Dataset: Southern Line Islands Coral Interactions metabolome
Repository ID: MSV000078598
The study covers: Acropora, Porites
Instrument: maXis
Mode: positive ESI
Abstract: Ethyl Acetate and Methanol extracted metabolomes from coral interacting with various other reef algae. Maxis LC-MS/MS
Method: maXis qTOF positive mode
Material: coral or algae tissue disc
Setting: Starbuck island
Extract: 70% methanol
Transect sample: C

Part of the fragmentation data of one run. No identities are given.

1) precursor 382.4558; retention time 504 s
ions = [(57.0192, 52), (106.0468, 52), (109.1020, 47), (110.1043, 47), (119.0832, 64), (121.0659, 57), (121.0986, 55), (123.0779, 39), (127.1138, 53), (133.0978, 45), (135.1123, 52), (136.1252, 39), (137.1373, 43), (163.1499, 45), (186.2266, 52), (217.1031, 55), (219.9541, 41), (223.0705, 41), (227.1557, 60), (231.0933, 44), (238.1325, 47), (241.1613, 53), (262.1473, 45), (266.0611, 52), (272.2959, 51), (279.2191, 53), (295.1857, 53), (296.1885, 44), (313.2008, 84), (315.1937, 43), (317.0445, 41), (331.2187, 100), (335.2161, 40), (345.2051, 54), (355.9676, 53), (371.2237, 45)]

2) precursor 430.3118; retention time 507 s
ions = [(109.0957, 34), (123.0403, 33), (133.0931, 40), (149.0948, 28), (164.9215, 42), (173.0975, 30), (175.0618, 30), (193.1147, 44), (196.0911, 27), (201.1316, 33), (216.0689, 37), (253.1350, 29), (258.1343, 33), (261.1458, 33), (261.9151, 34), (272.0944, 36), (275.1629, 24), (311.3115, 28), (318.1707, 100), (319.1738, 33), (320.1600, 30), (329.9852, 28), (332.1980, 27), (345.2630, 24), (372.2903, 27), (373.3125, 31), (374.2243, 25), (379.2971, 27), (381.3115, 26), (396.1247, 28), (400.1397, 24), (415.2904, 26), (427.2968, 24), (428.2706, 30), (428.3549, 24)]

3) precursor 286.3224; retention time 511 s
ions = [(81.1001, 24), (97.1003, 28), (102.0907, 58), (105.0652, 23), (109.0624, 24), (109.0998, 51), (111.0817, 24), (119.1505, 27), (121.1017, 26), (122.1037, 30), (125.0931, 29), (127.9948, 24), (128.1029, 26), (129.0644, 25), (130.1225, 26), (131.1189, 28), (136.1112, 25), (172.1650, 28), (180.0317, 27), (190.1582, 34), (195.1724, 25), (200.2068, 24), (201.0554, 26), (203.1464, 24), (212.1517, 26), (213.1269, 27), (215.2154, 29), (226.7687, 32), (242.2472, 25), (243.1464, 24), (249.1324, 26), (249.9939, 27), (262.1407, 26), (267.1496, 24), (269.1018, 34), (284.2927, 100)]

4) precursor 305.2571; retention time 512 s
ions = [(128.0737, 45), (151.1114, 57), (151.1407, 53), (153.9357, 8), (167.0987, 17), (182.1530, 43), (189.1659, 52), (190.1609, 61), (195.0945, 47), (205.0800, 35), (209.0784, 49), (213.2432, 36), (216.1742, 43), (219.1370, 65), (235.1684, 56), (244.1499, 51), (245.1523, 55), (247.1258, 55), (247.1978, 33), (249.1135, 48), (249.1827, 67), (250.1954, 51), (253.0780, 52), (262.1632, 52), (275.1133, 45), (287.1332, 71), (289.2382, 59), (295.0282, 100), (303.1238, 44)]

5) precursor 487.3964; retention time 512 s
ions = [(107.0823, 20), (137.0999, 21), (139.0739, 23), (155.1159, 23), (173.1577, 25), (176.0719, 20), (178.0981, 31), (181.1149, 20), (198.1114, 21), (202.1292, 26), (222.0755, 36), (245.0865, 22), (250.0852, 36), (270.9072, 26), (273.1493, 32), (279.1524, 22), (285.1367, 21), (306.2471, 22), (313.2072, 20), (326.8759, 22), (329.2733, 24), (331.0888, 23), (339.2180, 20), (354.2158, 20), (371.2251, 23), (373.2779, 20), (377.1951, 20), (377.2402, 58), (389.2579, 20), (430.2601, 21), (431.3466, 22), (434.6849, 26), (471.3383, 21), (485.2060, 21), (485.2907, 45), (485.3762, 100)]

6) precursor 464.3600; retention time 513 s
ions = [(112.9965, 44), (119.0809, 43), (147.1180, 41), (163.1103, 73), (163.1445, 57), (167.1113, 44), (171.1154, 52), (190.1172, 77), (191.1055, 58), (197.0675, 41), (208.0978, 45), (232.1305, 67), (236.1213, 47), (236.1651, 82), (250.1400, 100), (263.1370, 42), (275.1559, 43), (277.1801, 43), (278.1320, 65), (285.1665, 42), (286.2195, 42), (288.1826, 56), (293.1418, 44), (306.2026, 93), (335.2044, 43), (339.2249, 48), (349.1577, 69), (352.2134, 73), (356.2523, 43), (378.1964, 44), (388.3350, 43), (403.2906, 60), (406.2780, 44), (419.2702, 51), (462.3564, 70), (462.4139, 45)]

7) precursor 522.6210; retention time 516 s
ions = [(51.9561, 61), (109.1184, 56), (121.0983, 57), (127.1471, 51), (139.0737, 81), (139.1441, 50), (147.0601, 50), (152.1479, 48), (177.2012, 58), (190.1168, 49), (192.1344, 49), (207.1400, 50), (218.1038, 51), (235.0613, 57), (235.1353, 71), (264.1272, 54), (281.0507, 51), (284.2799, 49), (288.9366, 52), (321.2823, 51), (333.2032, 51), (335.2117, 52), (349.1970, 49), (358.2310, 60), (361.2723, 63), (419.2635, 86), (424.2325, 52), (445.4018, 68), (459.3161, 54), (459.4080, 49), (461.3915, 63), (465.3633, 50), (474.3282, 54), (519.3132, 61), (520.3589, 57), (520.4177, 100)]

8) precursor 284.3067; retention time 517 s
ions = [(88.0746, 32), (99.0752, 33), (100.0718, 37), (102.0899, 100), (103.0912, 30), (106.0874, 38), (109.1003, 55), (110.0725, 30), (114.0932, 32), (116.1067, 50), (118.0901, 31), (121.1004, 60), (121.9604, 28), (124.1107, 30), (126.9764, 28), (130.1205, 96), (134.0934, 31), (135.1151, 31), (137.1297, 27), (143.1232, 32), (144.1394, 60), (149.0918, 31), (158.1556, 45), (163.1493, 40), (164.9210, 39), (168.1805, 39), (172.1634, 28), (173.1677, 28), (186.1804, 31), (187.1450, 33), (198.1191, 29), (200.2014, 27), (212.1163, 28), (215.0016, 28), (241.0954, 28), (241.2932, 31)]

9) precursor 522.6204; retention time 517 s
ions = [(157.1024, 100), (164.1117, 88), (165.0923, 63), (168.0979, 57), (179.1776, 82), (185.0787, 67), (190.1219, 79), (214.9112, 57), (221.1060, 64), (225.0747, 81), (235.1249, 67), (249.1882, 64), (253.1057, 70), (264.1113, 91), (268.2853, 63), (279.2379, 60), (284.2995, 69), (292.2646, 78), (325.0314, 67), (327.1448, 57), (335.1892, 57), (353.1927, 91), (356.9846, 96), (358.9315, 60), (385.1795, 66), (410.8757, 66), (436.1745, 60), (439.3102, 57), (464.4012, 82), (464.5186, 64), (465.1864, 63), (477.2927, 57), (490.3519, 57), (519.2982, 79), (519.3946, 60), (520.4020, 93)]

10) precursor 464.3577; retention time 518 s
ions = [(111.0373, 49), (113.0556, 53), (127.0325, 48), (137.1320, 48), (138.0917, 46), (149.0943, 45), (163.1096, 54), (163.1467, 48), (164.0887, 54), (176.1057, 45), (181.0902, 61), (190.1257, 65), (191.0988, 100), (192.1085, 52), (199.0897, 49), (204.1086, 48), (205.1620, 48), (207.1682, 46), (209.1151, 49), (219.0999, 51), (221.1415, 47), (236.1560, 54), (245.9500, 46), (250.1415, 51), (251.1468, 100), (321.2228, 67), (330.8814, 47), (374.3581, 46), (375.2559, 49), (408.3138, 47), (445.2876, 52), (461.3112, 62), (461.7841, 55), (462.2077, 51), (462.3172, 54), (462.3630, 75)]

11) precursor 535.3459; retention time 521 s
ions = [(103.0576, 34), (104.1069, 37), (123.1115, 39), (149.1075, 45), (159.1182, 38), (171.1164, 35), (178.0988, 38), (187.1464, 60), (213.1046, 35), (221.1224, 52), (244.8917, 41), (249.1209, 41), (263.1902, 40), (267.1204, 37), (270.3124, 38), (278.1369, 100), (282.3123, 56), (287.3065, 49), (298.3000, 35), (315.2266, 35), (329.6902, 36), (349.2489, 36), (414.6678, 37), (421.2587, 61), (423.2018, 59), (425.2226, 49), (434.2387, 35), (447.2950, 37), (449.2858, 37), (469.4107, 38), (475.3044, 63), (475.3573, 37), (479.2660, 52), (495.2114, 36), (533.3653, 48), (533.4167, 45)]

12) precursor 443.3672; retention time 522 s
ions = [(109.1045, 29), (123.0320, 23), (125.0558, 23), (135.0596, 18), (135.1197, 24), (145.0284, 20), (149.1343, 18), (167.0307, 25), (169.0890, 19), (181.0139, 21), (193.0795, 23), (196.1310, 22), (222.9494, 21), (247.1519, 19), (273.1011, 19), (308.2545, 19), (317.9003, 21), (319.1187, 21), (322.0516, 22), (337.1332, 25), (342.2395, 19), (344.2159, 27), (347.1320, 23), (351.2119, 26), (354.3934, 20), (357.1716, 26), (372.1460, 21), (387.2744, 20), (399.2342, 22), (404.3049, 21), (416.3272, 22), (421.1209, 23), (429.2181, 19), (441.2012, 20), (441.2890, 18), (441.3560, 100)]

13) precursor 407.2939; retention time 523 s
ions = [(107.0845, 55), (109.0813, 53), (109.0990, 51), (109.1146, 44), (131.0804, 48), (137.1351, 48), (147.1161, 45), (148.9905, 57), (151.0799, 51), (165.0931, 51), (171.9789, 52), (179.1065, 51), (193.0803, 49), (214.2475, 51), (223.0469, 53), (224.9056, 57), (229.0245, 66), (235.1048, 49), (237.1325, 65), (259.1143, 57), (263.1927, 47), (269.1840, 48), (274.1408, 52), (290.1466, 48), (295.1583, 71), (296.1596, 100), (303.2110, 61), (307.1365, 65), (317.1795, 60), (321.2191, 58), (347.2299, 69), (349.1886, 52), (349.2183, 52), (388.2108, 56), (405.2136, 51), (405.2769, 62)]

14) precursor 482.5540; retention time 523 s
ions = [(109.1000, 44), (121.0681, 28), (123.0403, 36), (123.0780, 29), (141.1284, 29), (149.1280, 37), (174.0786, 38), (177.1593, 28), (189.1061, 28), (191.8503, 34), (200.1199, 46), (207.1550, 31), (220.9473, 34), (226.2525, 39), (230.2532, 28), (237.1417, 31), (254.2840, 79), (276.2805, 36), (283.3118, 29), (291.0764, 28), (312.9577, 32), (321.0907, 29), (321.1371, 34), (346.1713, 28), (357.1481, 31), (361.2372, 31), (366.4041, 39), (368.2046, 29), (377.2345, 35), (456.3025, 28), (464.5302, 45), (465.5168, 100), (466.5227, 34), (479.3008, 31), (480.2745, 75), (480.5099, 72)]

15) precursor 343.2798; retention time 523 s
ions = [(91.0530, 78), (95.0870, 32), (105.0685, 67), (115.0863, 28), (117.0647, 29), (118.0820, 34), (119.0856, 100), (121.0983, 34), (123.0821, 38), (129.0697, 33), (133.0982, 66), (135.0847, 33), (135.1148, 30), (141.0632, 36), (145.1000, 31), (147.0774, 29), (147.1154, 32), (155.0864, 31), (158.1026, 34), (159.1173, 75), (171.1206, 47), (175.1227, 62), (175.1513, 30), (181.0965, 29), (183.1127, 40), (185.1500, 32), (189.1115, 30), (199.1459, 61), (201.1649, 30), (215.1720, 32), (227.1409, 29), (241.1605, 53), (255.1440, 47), (260.1983, 31), (269.2279, 30), (336.1682, 37)]

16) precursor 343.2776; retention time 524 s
ions = [(93.0675, 35), (95.0830, 74), (97.0651, 38), (107.0847, 37), (119.0845, 53), (121.1018, 67), (129.0683, 75), (131.0859, 93), (133.1010, 73), (135.1147, 51), (136.1183, 37), (143.0855, 43), (145.1005, 59), (159.1168, 100), (163.1474, 39), (173.1296, 56), (174.1257, 36), (175.1546, 43), (179.9250, 51), (183.1161, 45), (186.1353, 57), (187.1512, 93), (191.1076, 37), (195.1170, 35), (197.1294, 38), (203.0756, 39), (216.9183, 41), (225.0696, 52), (227.1810, 38), (230.1895, 35), (242.1792, 37), (242.2412, 48), (256.1685, 37), (269.2205, 37), (271.2515, 41), (284.2268, 51)]

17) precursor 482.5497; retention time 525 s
ions = [(95.9974, 67), (111.1149, 54), (118.0624, 51), (123.1161, 49), (125.0188, 48), (135.1146, 51), (149.1338, 51), (164.0818, 57), (171.0507, 62), (197.0624, 62), (205.0945, 65), (213.0370, 49), (219.0518, 51), (223.2072, 48), (230.2409, 53), (247.2450, 61), (254.2797, 72), (255.2851, 52), (259.1717, 70), (279.0861, 52), (282.3127, 86), (287.3257, 52), (298.2405, 61), (304.6855, 60), (313.2180, 71), (338.2512, 57), (342.2420, 57), (349.1687, 54), (368.8346, 68), (378.2747, 66), (383.1680, 60), (441.2760, 52), (456.2807, 72), (464.5154, 100), (465.5182, 91), (480.2580, 56)]

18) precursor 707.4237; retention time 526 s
ions = [(115.0779, 84), (117.0916, 77), (133.0936, 64), (135.1219, 93), (137.1283, 66), (166.1282, 61), (179.1068, 59), (182.1886, 59), (193.0819, 64), (210.1136, 69), (211.0928, 59), (217.0831, 84), (221.1371, 74), (233.1925, 60), (239.1324, 70), (247.1674, 66), (257.1289, 66), (281.1055, 63), (300.1486, 69), (327.6764, 70), (349.1706, 73), (364.3199, 63), (376.3234, 59), (377.2544, 99), (383.2119, 64), (410.4913, 66), (411.4758, 64), (419.4191, 66), (447.2963, 100), (495.8667, 61), (510.5422, 74), (593.2854, 64), (704.4025, 63), (705.2557, 63), (705.4321, 79), (705.4910, 67)]

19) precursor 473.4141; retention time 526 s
ions = [(96.0308, 55), (116.0536, 57), (137.0141, 58), (172.1123, 58), (179.1814, 51), (183.0978, 70), (191.1070, 54), (199.1359, 51), (219.0995, 55), (221.0779, 59), (279.1268, 59), (293.1656, 55), (294.1752, 69), (304.2452, 59), (305.1027, 69), (306.0984, 61), (307.1160, 57), (319.1860, 47), (321.1769, 54), (324.3271, 61), (350.6822, 47), (360.2209, 57), (364.1708, 53), (388.3409, 49), (399.3214, 47), (399.3532, 50), (401.2328, 59), (403.2035, 47), (404.1645, 57), (406.2118, 54), (417.1720, 57), (417.2603, 50), (417.3102, 62), (457.2810, 55), (459.3525, 58), (471.2928, 100)]

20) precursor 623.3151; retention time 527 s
ions = [(68.9409, 38), (101.0647, 45), (133.0979, 41), (149.1277, 37), (187.0207, 49), (188.0974, 38), (207.1750, 52), (207.2093, 43), (220.9420, 46), (225.1564, 42), (226.9519, 69), (246.1497, 41), (255.1725, 44), (263.1281, 57), (268.1530, 44), (280.9214, 45), (298.1582, 40), (306.1396, 40), (311.1434, 39), (320.1531, 55), (407.2188, 40), (435.2584, 41), (459.2133, 39), (460.2051, 45), (477.3863, 38), (511.7202, 44), (515.2697, 39), (531.1996, 40), (545.2552, 98), (546.2523, 100), (547.2433, 44), (574.2424, 38), (605.2761, 59), (606.2767, 83), (620.3892, 48), (621.4056, 46)]

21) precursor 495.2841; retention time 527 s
ions = [(95.0850, 63), (97.1299, 72), (122.9676, 77), (137.1337, 54), (142.9287, 65), (158.9608, 100), (161.1327, 84), (187.1051, 59), (189.0923, 51), (191.1097, 59), (194.1674, 72), (219.0549, 58), (220.9206, 54), (226.9477, 63), (233.1039, 65), (242.0803, 63), (257.2593, 54), (275.1930, 70), (286.3079, 54), (288.9307, 54), (289.0931, 59), (291.2325, 56), (309.1664, 56), (326.3297, 58), (355.2810, 63), (384.7244, 70), (417.2972, 59), (432.4269, 54), (433.2924, 55), (433.3297, 66), (437.2206, 63), (492.3629, 56), (493.2189, 52), (493.2769, 62), (493.3389, 62), (493.5239, 62)]

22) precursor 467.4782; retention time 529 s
ions = [(107.0861, 13), (112.0737, 12), (119.0849, 13), (123.0443, 15), (133.0664, 15), (135.1118, 14), (138.1268, 13), (151.0816, 13), (155.0981, 13), (165.1716, 17), (172.1154, 23), (175.1482, 16), (181.0849, 13), (191.1470, 13), (199.1009, 13), (207.1339, 15), (208.1644, 30), (209.1729, 23), (226.0761, 13), (242.2867, 15), (242.7734, 15), (251.1337, 12), (270.0716, 13), (280.2972, 16), (294.3088, 13), (329.8034, 13), (393.3790, 13), (406.4404, 23), (407.4546, 13), (418.2920, 13), (432.4041, 17), (432.4497, 16), (449.4479, 100), (450.4397, 24), (464.3283, 13), (465.2755, 20)]

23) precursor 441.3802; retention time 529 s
ions = [(46.0066, 47), (110.1038, 55), (111.1128, 53), (121.0959, 50), (123.0421, 62), (123.0752, 52), (123.0907, 48), (127.1133, 48), (133.1019, 48), (135.1164, 100), (139.1133, 45), (149.0676, 57), (149.0960, 58), (160.0876, 45), (163.1432, 53), (166.1630, 50), (172.1216, 53), (177.1283, 47), (177.1558, 58), (179.1030, 48), (181.0477, 47), (207.0451, 51), (231.2044, 48), (233.1943, 50), (234.2742, 45), (286.2292, 45), (287.2518, 48), (309.1615, 47), (313.1569, 59), (331.2544, 48), (344.7195, 45), (370.2182, 45), (401.2740, 53), (401.3019, 55), (423.3544, 78), (438.4930, 45)]

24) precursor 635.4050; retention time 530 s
ions = [(135.1116, 27), (164.9182, 25), (177.1647, 32), (209.0785, 37), (210.0946, 34), (211.0972, 71), (219.1007, 38), (226.9474, 100), (232.1281, 29), (233.0800, 25), (251.0874, 64), (269.0970, 62), (271.1173, 26), (307.1470, 48), (308.1483, 28), (308.2134, 26), (325.1603, 38), (350.1504, 25), (377.3017, 45), (381.2112, 36), (448.3542, 26), (459.2124, 26), (463.3589, 27), (493.3574, 26), (497.2510, 30), (520.2803, 32), (521.2886, 26), (523.2491, 34), (526.2962, 25), (575.3494, 67), (576.3597, 42), (577.3711, 28), (632.4060, 35), (633.3434, 25), (633.4150, 52), (633.4606, 52)]

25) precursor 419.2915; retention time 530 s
ions = [(123.1104, 82), (139.1107, 87), (153.1779, 98), (155.0111, 73), (156.1084, 71), (162.0375, 68), (167.0645, 80), (177.1238, 100), (181.0873, 71), (194.0831, 68), (207.1594, 96), (221.1560, 68), (231.1012, 77), (238.1497, 75), (262.0042, 75), (264.9214, 80), (278.1656, 82), (284.1516, 66), (303.1745, 75), (309.2066, 73), (318.1815, 70), (321.2029, 71), (331.2866, 68), (333.1223, 71), (333.2131, 73), (334.1728, 70), (359.2252, 79), (373.1917, 70), (374.2806, 89), (382.2782, 80), (385.2415, 68), (392.2834, 71), (401.1459, 70), (401.3014, 71), (403.1696, 95), (404.3054, 89)]

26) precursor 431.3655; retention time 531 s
ions = [(108.0509, 41), (110.1037, 55), (121.0629, 44), (123.0441, 41), (123.0839, 42), (137.1307, 50), (184.8917, 40), (185.0703, 40), (187.0441, 38), (193.0778, 45), (197.1340, 45), (205.0848, 47), (210.1581, 47), (226.9416, 44), (245.1450, 54), (246.8495, 39), (254.7292, 40), (256.2563, 39), (292.1486, 40), (307.1311, 41), (313.1988, 50), (317.1740, 55), (319.1870, 35), (335.2034, 48), (341.1695, 44), (345.1885, 38), (371.2486, 42), (371.3062, 36), (373.2609, 38), (374.2575, 40), (375.2979, 49), (388.9460, 43), (417.2256, 43), (429.2694, 100), (429.3127, 66), (429.3876, 47)]

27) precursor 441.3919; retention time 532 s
ions = [(97.0980, 36), (109.0655, 51), (109.0974, 38), (123.0332, 34), (125.1328, 37), (135.0400, 36), (137.0551, 35), (153.0475, 30), (164.0734, 33), (165.0845, 33), (177.1663, 81), (180.1779, 33), (181.0470, 100), (191.1798, 31), (194.0804, 44), (207.1682, 36), (209.0661, 31), (212.1481, 39), (225.1074, 38), (229.0695, 38), (231.1770, 36), (235.1401, 30), (241.0397, 34), (243.0990, 33), (254.1611, 35), (259.2346, 39), (261.2285, 33), (275.1883, 31), (286.1785, 31), (297.2603, 35), (317.1743, 48), (327.2851, 39), (339.2534, 32), (381.1998, 44), (424.3750, 59), (431.0309, 32)]

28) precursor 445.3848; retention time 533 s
ions = [(86.9094, 42), (109.0998, 44), (123.0424, 54), (128.9830, 62), (135.0775, 49), (141.0491, 73), (159.0623, 42), (174.9907, 40), (193.0803, 47), (211.0862, 44), (219.1046, 42), (221.1096, 40), (222.1378, 49), (234.1866, 42), (244.2090, 42), (247.1039, 60), (255.0513, 40), (275.2619, 43), (283.0868, 44), (289.1468, 44), (292.2281, 46), (320.1528, 41), (326.6852, 49), (334.8041, 39), (335.1757, 40), (341.0276, 43), (342.0576, 39), (355.1004, 46), (355.3104, 52), (359.3022, 45), (375.1838, 42), (380.2512, 42), (394.4309, 46), (402.3085, 43), (443.2846, 74), (443.3501, 100)]

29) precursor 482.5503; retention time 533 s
ions = [(95.0887, 19), (109.0957, 23), (111.1131, 21), (121.0569, 19), (123.1142, 36), (137.0579, 18), (137.1325, 20), (143.0808, 19), (153.0997, 20), (166.0788, 21), (172.1430, 22), (193.0482, 21), (220.9276, 23), (223.0970, 35), (226.2514, 48), (231.2596, 25), (236.1645, 18), (254.2828, 100), (255.2937, 53), (258.2782, 62), (258.3198, 22), (267.1496, 18), (282.3171, 19), (283.3180, 19), (286.3108, 59), (289.3330, 18), (291.1539, 18), (296.1574, 19), (319.1920, 20), (333.2436, 28), (369.9207, 18), (373.2279, 20), (441.3079, 19), (464.5165, 99), (480.2382, 19), (480.4998, 32)]

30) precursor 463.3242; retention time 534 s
ions = [(91.0682, 32), (104.8615, 36), (121.0988, 30), (122.1062, 28), (125.1224, 29), (141.0559, 34), (155.1113, 30), (182.8310, 31), (183.9496, 31), (189.0542, 28), (189.1590, 35), (192.1427, 30), (193.0782, 49), (195.0589, 31), (218.1134, 30), (219.2083, 31), (221.9367, 28), (233.2257, 28), (234.0806, 30), (235.0622, 29), (243.0849, 28), (270.1418, 28), (295.1862, 33), (312.3315, 34), (327.2310, 32), (351.1823, 100), (360.1865, 31), (360.2583, 31), (383.2700, 28), (405.2572, 30), (407.2473, 30), (422.3218, 29), (423.2590, 30), (460.3166, 44), (461.2874, 38), (461.3559, 70)]
